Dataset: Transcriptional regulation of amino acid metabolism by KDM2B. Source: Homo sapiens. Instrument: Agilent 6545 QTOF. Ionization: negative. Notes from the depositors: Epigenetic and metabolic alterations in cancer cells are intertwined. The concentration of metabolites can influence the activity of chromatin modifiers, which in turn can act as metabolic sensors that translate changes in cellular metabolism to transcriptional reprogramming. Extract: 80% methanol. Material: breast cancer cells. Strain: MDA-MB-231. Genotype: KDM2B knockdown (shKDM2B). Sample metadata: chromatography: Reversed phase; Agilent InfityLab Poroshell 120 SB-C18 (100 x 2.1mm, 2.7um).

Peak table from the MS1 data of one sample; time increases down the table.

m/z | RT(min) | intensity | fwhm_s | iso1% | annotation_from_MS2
164.835 | 1.30 | 4.1e5 | 9 | - |
402.011 | 1.31 | 4.5e5 | 8 | - |
161.044 | 1.31 | 3.8e5 | 30 | - |
207.007 | 1.32 | 5.4e5 | 3 | - |
192.033 | 1.32 | 3.5e5 | 10 | - |
402.994 | 1.33 | 1.4e6 | 23 | - |
338.988 | 1.33 | 7.2e5 | 9 | 6 |
726.033 | 1.33 | 5.0e5 | 10 | - |
748.017 | 1.33 | 4.1e5 | 10 | 22 |
606.075 | 1.36 | 1.1e7 | 10 | 20 |
628.057 | 1.36 | 2.8e6 | 6 | 19 |
686.017 | 1.36 | 9.9e5 | 6 | 21 |
743.973 | 1.36 | 3.6e5 | 6 | 32 |
347.075 | 1.37 | 8.2e5 | 6 | 12 |
236.023 | 1.39 | 3.8e5 | 4 | - |
105.018 | 1.40 | 3.9e6 | 3 | 3 |
483.981 | 1.40 | 3.4e6 | 4 | 10 |
322.044 | 1.40 | 1.7e6 | 3 | - |
448.004 | 1.40 | 1.6e6 | 4 | 11 |
565.047 | 1.40 | 7.2e5 | 24 | 20 | Uridine diphosphate glucose, C15H24N2O17P2 [M-H]-
563.921 | 1.40 | 6.2e5 | 4 | - |
567.963 | 1.40 | 5.6e5 | 4 | - |
159.009 | 1.40 | 5.6e5 | 4 | - |
515.993 | 1.40 | 4.0e5 | 4 | 12 |
565.920 | 1.40 | 3.9e5 | 4 | - |
538.031 | 1.40 | 3.8e5 | 3 | - |
426.022 | 1.41 | 4.2e7 | 4 | 11 |
505.988 | 1.41 | 1.1e7 | 8 | 11 |
527.971 | 1.41 | 2.4e6 | 10 | 11 |
494.009 | 1.41 | 1.5e6 | 4 | 12 |
545.982 | 1.41 | 1.1e6 | 4 | 11 |
558.064 | 1.41 | 1.0e6 | 3 | 14 | C15H22N5O14P2-
523.998 | 1.41 | 9.1e5 | 3 | 12 |
853.053 | 1.41 | 6.3e5 | 3 | 26 |
199.000 | 1.41 | 5.9e5 | 3 | - | C4H8O7P-
547.957 | 1.41 | 5.7e5 | 3 | 13 |
875.033 | 1.41 | 5.6e5 | 3 | 25 |
897.016 | 1.41 | 4.8e5 | 3 | 25 |
166.017 | 1.41 | 4.4e5 | 3 | - |
625.946 | 1.41 | 3.6e5 | 8 | - |
442.018 | 1.43 | 5.5e6 | 6 | 11 | Guanosine diphosphate, C10H15N5O11P2 [M-H]-
582.027 | 1.43 | 6.5e5 | 3 | 14 |
133.013 | 1.44 | 6.9e7 | 4 | 4 |
115.002 | 1.44 | 3.4e6 | 4 | - |
289.017 | 1.44 | 1.2e6 | 3 | 7 |
252.973 | 1.44 | 7.2e5 | 4 | - |
499.975 | 1.44 | 5.0e5 | 6 | 11 |
742.068 | 1.44 | 4.9e5 | 5 | 20 |
217.015 | 1.44 | 4.1e5 | 3 | - |
463.999 | 1.44 | 3.8e5 | 5 | 10 |
323.029 | 1.45 | 5.7e6 | 3 | 10 |
190.972 | 1.45 | 2.7e6 | 3 | - |
87.007 | 1.45 | 9.7e5 | 5 | - |
192.969 | 1.45 | 8.8e5 | 4 | - |
380.988 | 1.45 | 7.6e5 | 4 | - |
248.931 | 1.45 | 4.8e5 | 4 | - |
270.913 | 1.45 | 4.3e5 | 5 | - |
112.039 | 1.47 | 1.0e6 | 6 | - |
190.017 | 1.47 | 9.1e5 | 7 | - |
585.929 | 1.47 | 4.9e5 | 13 | - |
247.976 | 1.47 | 3.7e5 | 6 | - |
146.045 | 1.48 | 6.2e6 | 4 | 5 |
204.003 | 1.48 | 7.6e5 | 4 | - |
102.955 | 1.50 | 2.2e6 | 16 | - |
176.935 | 1.50 | 1.5e6 | 17 | - |
212.886 | 1.50 | 7.5e5 | 6 | - |
268.801 | 1.50 | 6.7e5 | 7 | - |
270.798 | 1.50 | 4.4e5 | 5 | - |
272.843 | 1.50 | 4.1e5 | 6 | - |
266.804 | 1.50 | 4.1e5 | 7 | - |
189.033 | 1.51 | 6.8e5 | 4 | - |
162.838 | 1.52 | 5.4e5 | 7 | - |
160.841 | 1.52 | 5.3e5 | 9 | - |
145.013 | 1.53 | 3.3e6 | 5 | - |
101.023 | 1.53 | 1.0e6 | 6 | 5 |
202.972 | 1.53 | 4.5e5 | 4 | - |
346.056 | 1.57 | 1.7e7 | 4 | 10 |
404.015 | 1.57 | 3.1e6 | 4 | 11 |
414.043 | 1.57 | 1.1e6 | 4 | 13 |
444.033 | 1.57 | 7.5e5 | 4 | 11 |
461.973 | 1.57 | 6.5e5 | 4 | 13 |
588.074 | 1.57 | 6.2e5 | 5 | 17 | GDP-L-fucose, C16H25N5O15P2 [M-H]-
693.119 | 1.57 | 4.7e5 | 3 | 24 | C20H27N10O14P2-
466.015 | 1.57 | 4.1e5 | 4 | 10 |
248.960 | 1.58 | 5.0e5 | 5 | - |
336.087 | 1.58 | 4.5e5 | 4 | 10 |
112.984 | 1.59 | 3.9e7 | 6 | 2 |
187.072 | 1.59 | 1.1e6 | 4 | 8 | C7H11N2O4-
226.978 | 1.59 | 7.4e5 | 4 | - |
134.046 | 1.59 | 6.4e5 | 8 | - |
362.050 | 1.60 | 2.1e6 | 4 | 10 |
364.035 | 1.61 | 1.8e6 | 3 | 12 |
386.017 | 1.61 | 1.4e6 | 3 | 12 |
653.141 | 1.61 | 7.2e5 | 3 | 22 |
396.045 | 1.61 | 5.6e5 | 3 | 18 |
328.058 | 1.62 | 7.4e6 | 9 | 11 |
404.054 | 1.62 | 2.5e6 | 6 | 9 |
657.125 | 1.62 | 1.1e6 | 3 | 25 |
206.066 | 1.62 | 4.0e5 | 3 | - |
964.209 | 1.62 | 3.5e5 | 3 | 44 |
635.143 | 1.64 | 5.7e6 | 6 | 26 |
231.062 | 1.64 | 9.6e5 | 4 | 8 |
942.229 | 1.64 | 8.7e5 | 4 | 41 |
342.053 | 1.64 | 8.3e5 | 7 | 12 |
390.039 | 1.64 | 5.4e5 | 5 | 13 |
261.073 | 1.64 | 5.2e5 | 5 | 10 |
711.139 | 1.64 | 4.2e5 | 5 | 25 |
484.019 | 1.64 | 3.5e5 | 7 | - |
667.133 | 1.64 | 3.5e5 | 5 | 24 |
306.076 | 1.65 | 1.5e8 | 6 | 11 |
613.161 | 1.65 | 2.6e7 | 5 | 25 |
338.066 | 1.65 | 8.8e6 | 5 | 11 |
920.243 | 1.65 | 1.9e6 | 4 | 48 |
645.149 | 1.65 | 8.8e5 | 4 | 22 |
304.061 | 1.65 | 8.1e5 | 5 | - |
354.061 | 1.65 | 7.9e5 | 5 | 11 |
322.072 | 1.65 | 7.0e5 | 6 | - |
272.089 | 1.66 | 1.1e6 | 6 | 11 | C10H14N3O6-
481.125 | 1.66 | 4.2e5 | 5 | 23 |
336.051 | 1.66 | 3.9e5 | 7 | - |
174.040 | 1.67 | 1.3e7 | 5 | 6 |
662.103 | 1.67 | 6.6e6 | 6 | 26 |
969.184 | 1.67 | 3.5e6 | 4 | 37 |
540.052 | 1.67 | 8.8e5 | 6 | - |
288.066 | 1.67 | 4.0e5 | 8 | 14 | C10H14N3O5S-
187.041 | 1.68 | 1.1e7 | 5 | 7 |
186.044 | 1.68 | 2.9e6 | 5 | - |
89.023 | 1.69 | 1.8e8 | 6 | 3 |
87.007 | 1.69 | 7.3e5 | 32 | - |
173.025 | 1.69 | 5.5e5 | 6 | - |
991.165 | 1.69 | 4.5e5 | 6 | 32 |
119.034 | 1.69 | 4.0e5 | 5 | - |
179.055 | 1.69 | 3.5e5 | 5 | - |
698.079 | 1.71 | 8.0e5 | 6 | 29 |
135.028 | 1.71 | 5.5e5 | 6 | - |
148.042 | 1.71 | 5.0e5 | 6 | - |
115.019 | 1.71 | 4.5e5 | 6 | - |
201.037 | 1.72 | 2.7e6 | 5 | 8 |
386.017 | 1.72 | 6.2e5 | 4 | 12 |
157.010 | 1.73 | 2.0e6 | 6 | - |
217.082 | 1.73 | 9.4e5 | 3 | 10 |
148.979 | 1.73 | 7.5e5 | 4 | - |
520.086 | 1.74 | 6.2e5 | 3 | 20 |
401.016 | 1.74 | 3.7e5 | 7 | - |
498.103 | 1.74 | 3.5e5 | 3 | - |
167.020 | 1.75 | 1.7e6 | 4 | 6 |
303.033 | 1.75 | 5.3e5 | 4 | - |
191.019 | 1.76 | 5.7e7 | 5 | 7 |
111.007 | 1.76 | 1.7e6 | 5 | - |
405.028 | 1.76 | 1.3e6 | 4 | 13 |
217.016 | 1.76 | 8.9e5 | 4 | - |
310.978 | 1.76 | 4.5e5 | 6 | - |
427.010 | 1.76 | 4.4e5 | 4 | 15 |
248.978 | 1.78 | 2.0e6 | 6 | 7 |
259.007 | 1.78 | 9.1e5 | 6 | 8 | C7H8NaO9-
270.960 | 1.78 | 6.9e5 | 6 | - |
213.001 | 1.78 | 4.1e5 | 5 | 7 |
280.988 | 1.79 | 4.3e5 | 5 | - |
92.926 | 1.81 | 9.7e5 | 11 | - |
527.971 | 1.81 | 6.1e5 | 18 | - |
154.927 | 1.81 | 5.2e5 | 11 | - |
102.955 | 1.82 | 8.1e5 | 9 | - |
94.923 | 1.82 | 7.1e5 | 11 | - |
168.065 | 1.83 | 2.3e6 | 4 | 9 | C8H10NO3-
468.129 | 1.86 | 6.4e6 | 6 | 17 |
490.111 | 1.86 | 7.0e5 | 6 | 19 |
290.088 | 1.89 | 2.1e6 | 6 | 12 |
481.977 | 1.91 | 3.6e5 | 46 | - |
159.009 | 1.92 | 4.6e5 | 140 | - |
128.034 | 1.93 | 1.6e8 | 5 | 6 |
257.078 | 1.93 | 9.4e6 | 4 | 12 | C10H13N2O6-
279.060 | 1.93 | 8.9e6 | 5 | 10 | C10H12N2NaO6-
185.993 | 1.93 | 3.3e6 | 7 | 6 |
196.022 | 1.93 | 2.7e6 | 7 | 6 |
164.011 | 1.93 | 1.8e6 | 6 | 6 |
226.011 | 1.93 | 1.7e6 | 6 | 6 | C5H9NO7P-
288.876 | 1.93 | 8.7e5 | 8 | 5 |
430.083 | 1.93 | 8.7e5 | 4 | 15 |
247.994 | 1.93 | 8.2e5 | 5 | - | C5H8NNaO7P-
232.027 | 1.93 | 5.5e5 | 5 | - |
337.019 | 1.93 | 4.6e5 | 6 | 12 |
173.008 | 1.96 | 2.3e6 | 5 | - |
197.807 | 1.96 | 2.0e6 | 8 | 3 |
195.810 | 1.96 | 1.5e6 | 9 | - |
444.070 | 1.96 | 5.4e5 | 9 | 19 |
422.088 | 1.97 | 2.9e6 | 9 | 16 |
160.060 | 1.99 | 1.5e6 | 5 | - |
102.955 | 2.00 | 4.4e5 | 7 | - |
94.923 | 2.00 | 3.6e5 | 6 | - |
217.119 | 2.03 | 1.9e6 | 4 | 10 |
633.126 | 2.04 | 3.6e6 | 5 | 24 |
655.109 | 2.04 | 4.7e5 | 6 | 26 |
611.144 | 2.05 | 2.9e7 | 5 | 26 |
306.076 | 2.05 | 1.7e6 | 6 | 11 |
338.066 | 2.05 | 3.7e5 | 5 | 14 |
144.065 | 2.06 | 3.8e5 | 6 | - |
256.043 | 2.06 | 3.7e5 | 6 | 8 |
188.055 | 2.07 | 2.7e7 | 6 | 8 |
115.002 | 2.07 | 2.9e6 | 6 | - |
246.015 | 2.07 | 4.1e5 | 6 | 8 |
208.028 | 2.08 | 1.5e6 | 6 | 7 | C6H10NO5S-
318.077 | 2.08 | 1.4e6 | 4 | 19 | C11H16N3O6S-
289.067 | 2.11 | 2.6e6 | 5 | 11 |
243.062 | 2.11 | 2.4e6 | 5 | 11 |
151.025 | 2.11 | 1.3e6 | 4 | 5 |
299.037 | 2.11 | 3.7e5 | 4 | - |
180.066 | 2.12 | 1.2e7 | 4 | 9 |
279.039 | 2.12 | 3.3e6 | 4 | 10 |
383.123 | 2.12 | 1.9e6 | 4 | 22 | C18H20N2NaO6-
248.054 | 2.12 | 1.6e6 | 6 | 11 | C10H11NNaO5-
238.025 | 2.12 | 9.1e5 | 5 | 9 |
361.140 | 2.12 | 7.9e5 | 3 | 21 | C18H21N2O6-
216.042 | 2.12 | 4.3e5 | 4 | - |
424.136 | 2.12 | 4.2e5 | 4 | 22 |
320.062 | 2.13 | 6.9e6 | 6 | 12 | C11H14NO10-
302.052 | 2.13 | 7.6e5 | 6 | 11 | C11H12NO9-
342.044 | 2.14 | 8.8e5 | 5 | 11 | C11H13NNaO10-
260.024 | 2.16 | 4.9e5 | 5 | - |
117.018 | 2.17 | 1.1e7 | 5 | 4 |
294.058 | 2.17 | 5.3e5 | 4 | 10 | C9H16N3O4S2-
521.984 | 2.19 | 5.5e5 | 76 | 13 |
148.006 | 2.20 | 5.5e5 | 5 | - |
303.083 | 2.22 | 5.0e5 | 5 | 13 |
246.017 | 2.22 | 4.1e5 | 5 | 9 |
147.029 | 2.23 | 3.8e5 | 7 | - |
92.927 | 2.24 | 4.9e5 | 38 | - |
197.807 | 2.26 | 1.7e6 | 7 | 3 |
195.810 | 2.26 | 1.4e6 | 7 | 2 |
342.074 | 2.30 | 4.0e5 | 4 | 12 |
320.092 | 2.31 | 4.3e6 | 5 | 11 |
773.197 | 2.31 | 6.0e5 | 5 | 32 |
130.050 | 2.35 | 3.6e6 | 5 | 5 |
88.039 | 2.35 | 4.2e5 | 4 | - |
383.114 | 2.42 | 2.5e6 | 4 | 15 |
419.092 | 2.42 | 4.8e5 | 4 | 14 | C14H20N6O5S [M+Cl]-
197.807 | 2.44 | 1.3e6 | 5 | 2 |
195.810 | 2.44 | 1.0e6 | 5 | 2 |
130.086 | 2.51 | 1.9e6 | 5 | 7 |
175.041 | 2.51 | 3.9e5 | 32 | - |
218.066 | 2.52 | 5.0e5 | 4 | - | C8H12NO6-
190.071 | 2.57 | 3.9e5 | 4 | - |
161.045 | 2.61 | 6.9e5 | 5 | 6 |
378.098 | 2.75 | 3.3e6 | 4 | 14 |
103.039 | 2.83 | 4.9e5 | 5 | - |
292.140 | 2.86 | 6.4e5 | 16 | 14 |
320.092 | 2.90 | 3.6e5 | 5 | 12 |
162.022 | 2.92 | 9.2e5 | 5 | - |
267.074 | 2.98 | 1.5e7 | 5 | 11 |
303.050 | 2.98 | 2.1e6 | 5 | 10 |
312.095 | 2.98 | 5.4e5 | 4 | - |
535.155 | 2.98 | 4.8e5 | 3 | 27 | C20H23N8O10-
335.061 | 2.98 | 4.5e5 | 5 | 12 |
282.084 | 3.00 | 1.2e6 | 4 | 11 |
259.130 | 3.00 | 3.6e5 | 4 | 14 |
146.937 | 3.04 | 4.1e5 | 61 | - |
190.928 | 3.05 | 9.3e5 | 61 | - |
197.807 | 3.07 | 2.3e6 | 73 | 2 |
195.810 | 3.07 | 1.9e6 | 73 | - |
192.033 | 3.07 | 1.6e6 | 5 | 6 |
207.836 | 3.07 | 3.5e5 | 59 | - |
205.839 | 3.07 | 3.8e5 | 59 | - |
201.123 | 3.12 | 3.9e5 | 5 | 9 |
131.034 | 3.36 | 8.7e5 | 4 | 5 |
348.087 | 3.37 | 7.6e5 | 5 | 12 |
115.039 | 3.47 | 1.8e6 | 7 | - |
147.967 | 3.57 | 5.3e5 | 5 | - |
306.058 | 3.63 | 3.9e5 | 4 | 12 |
192.033 | 3.69 | 9.6e5 | 5 | - |
174.955 | 3.73 | 4.0e5 | 53 | - |
310.002 | 3.81 | 4.0e5 | 6 | 12 |
232.058 | 3.82 | 5.6e5 | 5 | - |
164.071 | 3.83 | 8.2e6 | 5 | 10 |
218.030 | 3.83 | 3.5e5 | 5 | - |
101.004 | 3.84 | 5.1e5 | 193 | - |
177.020 | 3.84 | 8.4e5 | 170 | - |
145.030 | 3.84 | 5.1e5 | 172 | - |
131.034 | 4.05 | 5.2e5 | 4 | - |
217.119 | 4.06 | 7.1e5 | 4 | - |
244.130 | 4.10 | 9.2e5 | 4 | 12 | C10H18N3O4-
326.125 | 4.14 | 6.7e5 | 8 | 16 |
279.135 | 4.15 | 3.8e5 | 4 | 17 |
195.031 | 4.31 | 8.4e5 | 250 | - |
201.123 | 4.31 | 1.8e6 | 4 | 10 |
235.108 | 4.34 | 6.0e5 | 4 | 14 |
231.135 | 4.42 | 6.7e5 | 4 | 11 |
259.130 | 4.51 | 1.9e6 | 5 | 12 |
197.807 | 4.52 | 2.1e6 | 66 | - |
199.804 | 4.52 | 9.6e5 | 66 | - |
218.103 | 4.53 | 4.8e7 | 4 | 10 | C9H17NO5 [M-H]-
437.214 | 4.53 | 4.1e6 | 3 | 19 | C18H33N2O10-
254.080 | 4.53 | 3.2e6 | 4 | 10 |
378.945 | 4.53 | 8.0e5 | 4 | 12 |
286.091 | 4.53 | 5.6e5 | 4 | 10 |
316.080 | 4.53 | 3.6e5 | 4 | - |
91.002 | 4.55 | 4.3e6 | 666 | - |
195.810 | 4.55 | 1.7e6 | 66 | 3 |
245.114 | 4.56 | 9.0e5 | 5 | 11 |
204.087 | 4.83 | 3.5e5 | 4 | - |
251.104 | 4.87 | 6.9e5 | 4 | 13 |
278.115 | 4.90 | 4.0e5 | 4 | 15 | C13H16N3O4-
203.082 | 5.03 | 8.9e6 | 4 | 12 |
407.172 | 5.03 | 1.1e6 | 3 | 23 |
271.070 | 5.03 | 4.7e5 | 4 | 14 | C12H12N2NaO4-
249.088 | 5.03 | 3.9e5 | 4 | 15 | C12H13N2O4-
239.059 | 5.03 | 3.9e5 | 4 | 12 |
145.050 | 5.04 | 6.8e5 | 4 | - |
197.807 | 5.16 | 1.2e6 | 48 | - |
195.810 | 5.16 | 9.7e5 | 48 | - |
235.108 | 5.16 | 8.5e5 | 4 | 13 | C12H15N2O3-
181.050 | 5.21 | 1.4e6 | 4 | 10 |
199.804 | 5.21 | 5.9e5 | 35 | - |
265.119 | 5.25 | 5.6e5 | 4 | 14 | C13H18N2O4 [M-H]-
293.115 | 5.36 | 1.4e6 | 4 | 15 |
279.098 | 5.37 | 4.1e5 | 4 | 14 | Asp-Phe, C13H16N2O5 [M-H]-
190.054 | 5.38 | 1.7e6 | 5 | 7 |
146.937 | 5.49 | 3.9e5 | 126 | - |
190.928 | 5.50 | 8.7e5 | 127 | - |
375.171 | 5.51 | 7.2e5 | 4 | 17 | C15H27N4O5S-
176.038 | 5.58 | 1.5e6 | 4 | - |
229.155 | 5.59 | 1.3e6 | 4 | 11 |
342.088 | 5.64 | 1.8e6 | 4 | 12 |
332.059 | 5.64 | 4.0e5 | 4 | 11 |
129.055 | 5.81 | 1.3e7 | 6 | 7 |
333.092 | 5.86 | 4.0e5 | 4 | 18 |
178.050 | 6.03 | 1.5e6 | 4 | 10 |
422.158 | 6.07 | 4.3e5 | 4 | 20 | C19H24N3O8-
165.018 | 6.19 | 5.1e5 | 4 | 9 |
129.055 | 6.23 | 1.3e7 | 6 | 7 |
651.293 | 6.23 | 7.7e5 | 4 | 65 |
440.133 | 6.32 | 1.8e6 | 4 | 20 |
219.562 | 6.32 | 4.4e5 | 4 | 3 |
407.193 | 6.34 | 4.4e5 | 4 | 21 | C19H27N4O6-
263.140 | 6.40 | 8.3e5 | 4 | 15 |
121.028 | 6.48 | 6.3e5 | 6 | 8 |
96.968 | 6.49 | 5.2e5 | 7 | - |
390.168 | 6.52 | 5.0e5 | 4 | 21 |
192.066 | 6.68 | 2.4e6 | 4 | 10 |
243.171 | 6.74 | 4.9e5 | 4 | 14 |
187.006 | 6.74 | 3.9e5 | 5 | - |
159.065 | 6.78 | 4.0e5 | 6 | 8 |
327.135 | 6.81 | 7.3e5 | 4 | 19 |
455.098 | 6.96 | 5.8e5 | 5 | 18 | flavin mononucleotide, C17H21N4O9P [M-H]-
362.176 | 7.08 | 3.7e5 | 4 | 17 |
243.171 | 7.15 | 2.0e6 | 4 | 12 |
165.018 | 7.15 | 7.0e5 | 4 | 10 |
238.072 | 7.25 | 3.7e5 | 25 | - |
168.988 | 7.27 | 1.5e6 | 9 | 4 |
212.978 | 7.27 | 1.2e6 | 9 | 5 | C4HF7O2 [M-H]-
369.069 | 7.78 | 6.2e5 | 4 | 18 |
333.092 | 7.79 | 6.5e6 | 4 | 17 |
289.102 | 7.79 | 5.3e6 | 4 | 17 |
219.027 | 7.79 | 8.5e5 | 109 | - |
405.252 | 7.84 | 1.7e6 | 4 | 24 |
277.156 | 7.90 | 2.1e6 | 4 | 15 |
392.166 | 8.02 | 7.0e5 | 4 | 20 |
277.156 | 8.04 | 5.3e5 | 4 | 16 |
209.045 | 8.06 | 1.6e6 | 4 | 11 |
219.030 | 8.14 | 3.0e6 | 10 | - |
138.019 | 8.20 | 3.9e5 | 6 | 6 |
682.773 | 8.42 | 4.4e5 | 4 | 73 |
202.108 | 8.46 | 6.3e5 | 4 | - |
173.081 | 8.47 | 1.1e6 | 17 | 8 |
357.215 | 8.56 | 6.8e5 | 4 | 17 | C16H29N4O5-
171.065 | 8.67 | 1.8e6 | 4 | 9 |
371.230 | 8.73 | 5.5e5 | 4 | 16 |
333.092 | 8.82 | 6.2e5 | 5 | 17 |
364.188 | 8.86 | 3.7e5 | 4 | 19 |
121.028 | 8.92 | 5.4e5 | 6 | 7 |
642.785 | 9.00 | 5.1e5 | 5 | 64 |
560.233 | 9.15 | 4.1e5 | 4 | 56 |
442.267 | 9.17 | 8.2e5 | 4 | 21 |
379.097 | 9.25 | 1.1e6 | 5 | 19 | C17H19N2O6S-
759.182 | 9.27 | 4.9e5 | 5 | 33 |
640.177 | 9.33 | 3.6e5 | 12 | 31 |
343.140 | 9.41 | 3.7e5 | 5 | 18 |
364.188 | 9.43 | 5.9e5 | 4 | 18 |
307.113 | 9.56 | 9.8e6 | 6 | 16 |
351.102 | 9.56 | 2.1e6 | 5 | 18 |
229.134 | 9.56 | 4.2e5 | 6 | 14 |
379.097 | 9.58 | 3.6e5 | 6 | 21 | C17H19N2O6S-
333.092 | 9.84 | 4.5e5 | 4 | 20 |
162.838 | 9.86 | 6.8e5 | 58 | - |
553.273 | 9.90 | 3.5e5 | 5 | 31 |
190.928 | 9.92 | 1.7e6 | 47 | - |
146.937 | 9.92 | 7.9e5 | 45 | - |
187.097 | 9.95 | 3.8e6 | 6 | 10 |
160.841 | 9.97 | 6.9e5 | 58 | - |
353.049 | 10.04 | 1.9e7 | 5 | 20 |
171.102 | 10.12 | 3.9e5 | 8 | 10 |
454.112 | 10.16 | 8.0e6 | 5 | 21 |
454.112 | 10.45 | 3.9e5 | 6 | 23 |
96.968 | 10.46 | 4.3e5 | 7 | - |
298.943 | 10.50 | 2.6e6 | 5 | 4 |
96.959 | 10.69 | 4.2e5 | 15 | - |
214.144 | 10.77 | 4.9e5 | 4 | 14 |
454.112 | 10.78 | 5.6e5 | 4 | 22 |
264.991 | 10.83 | 6.8e5 | 34 | - |
96.959 | 10.88 | 4.2e5 | 7 | - |
308.998 | 10.92 | 4.3e5 | 116 | 10 |
296.998 | 10.93 | 3.9e5 | 22 | 9 |
